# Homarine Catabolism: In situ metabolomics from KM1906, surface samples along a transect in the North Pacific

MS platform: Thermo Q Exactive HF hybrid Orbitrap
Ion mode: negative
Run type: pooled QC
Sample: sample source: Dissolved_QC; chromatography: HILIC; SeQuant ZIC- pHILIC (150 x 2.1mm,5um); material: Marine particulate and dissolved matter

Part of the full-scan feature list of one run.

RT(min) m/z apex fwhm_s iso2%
10.59 154.947 2.8e6 10 -
10.59 106.040 1.0e6 5 -
10.64 195.051 1.4e6 132 -
10.64 96.976 5.7e5 9 -
10.77 107.035 4.7e5 5 -
10.83 154.947 3.0e6 13 -
10.84 96.976 6.4e5 11 -
10.97 106.040 2.5e6 4 -
10.97 107.035 8.3e5 4 -
10.97 109.040 6.7e5 4 -
10.97 83.024 6.5e5 4 -
10.97 132.056 5.4e5 4 -
10.97 91.029 4.0e5 4 -
10.97 145.051 3.5e5 4 -
11.00 172.957 8.4e6 269 -
11.00 95.979 1.0e6 210 -
11.00 155.946 3.5e5 257 -
11.02 121.028 1.3e6 21 -
11.02 173.957 9.0e5 263 -
11.03 165.019 3.7e6 22 -
11.06 194.905 1.2e6 346 -
11.08 154.947 3.5e6 80 -
11.08 232.925 1.6e6 267 -
11.10 96.976 7.0e5 20 -
11.13 61.987 2.8e6 15 -
11.13 292.892 4.5e5 220 -
11.16 106.040 2.7e6 5 -
11.16 109.040 8.0e5 5 -
11.16 83.024 7.9e5 5 -
11.16 107.035 7.8e5 4 -
11.16 132.056 4.9e5 6 -
11.16 91.029 4.2e5 6 -
11.16 145.051 3.5e5 4 -
11.16 92.024 3.0e5 6 -
11.16 65.013 2.9e5 5 -
11.16 82.029 2.9e5 6 -
11.16 68.013 2.8e5 5 -
11.18 248.973 4.8e6 289 -
11.22 373.023 3.7e5 18 -
11.27 351.041 3.2e6 17 2
11.29 161.045 4.6e5 112 -
11.32 96.976 6.6e5 15 -
11.33 61.987 2.9e6 24 -
11.49 106.040 1.4e6 5 -
11.49 107.035 3.8e5 5 -
11.65 61.987 2.8e6 8 -
11.68 229.018 4.7e5 23 -
11.77 80.964 6.0e5 57 -
11.83 95.979 9.5e5 176 -
11.83 96.976 6.3e5 24 -
11.87 107.035 7.5e5 9 -
11.87 145.051 4.1e5 5 -
11.87 91.029 3.2e5 10 -
11.88 106.040 2.1e6 7 -
11.88 109.040 5.9e5 7 -
11.88 83.024 5.1e5 7 -
11.90 61.987 3.0e6 17 -
11.93 162.959 4.5e5 129 -
11.94 174.954 6.2e5 267 -
11.96 96.976 6.3e5 21 -
12.01 188.939 3.3e5 139 -
12.04 194.939 4.6e5 274 -
12.04 228.932 4.1e5 70 -
12.05 235.953 3.3e5 279 -
12.07 107.035 7.1e5 7 -
12.08 132.056 4.7e5 10 -
12.12 109.040 6.3e5 6 -
12.12 91.029 3.3e5 6 -
12.12 145.051 3.2e5 7 -
12.13 106.040 2.0e6 9 -
12.17 147.029 1.8e6 49 -
12.17 116.927 9.5e5 11 -
12.23 154.947 3.0e6 35 -
12.28 61.987 2.6e6 10 -
12.28 103.003 5.1e5 23 -
12.31 116.927 9.7e5 7 -
12.31 117.018 6.4e5 19 -
12.31 145.051 2.9e5 7 -
12.32 121.043 7.0e6 12 1
12.32 77.053 4.8e5 12 -
12.37 214.080 2.8e5 76 -
12.39 171.015 1.8e6 15 -
12.47 107.035 4.1e5 4 -
12.47 132.056 3.2e5 6 -
12.48 353.150 5.6e6 15 -
12.48 352.146 7.9e5 16 -
12.48 416.145 4.2e5 16 -
12.51 61.987 2.7e6 22 -
12.51 375.132 6.3e5 16 -
12.61 116.927 8.6e5 5 -
12.62 106.040 1.8e6 5 -
12.62 107.035 6.6e5 5 -
12.62 132.056 3.9e5 6 -
12.64 103.003 8.4e5 35 -
12.64 96.976 6.7e5 21 -
12.64 83.024 3.6e5 7 -
12.64 109.040 3.4e5 6 -
12.82 116.927 8.2e5 16 -
12.82 165.019 6.8e5 16 -
12.89 96.976 6.1e5 8 -
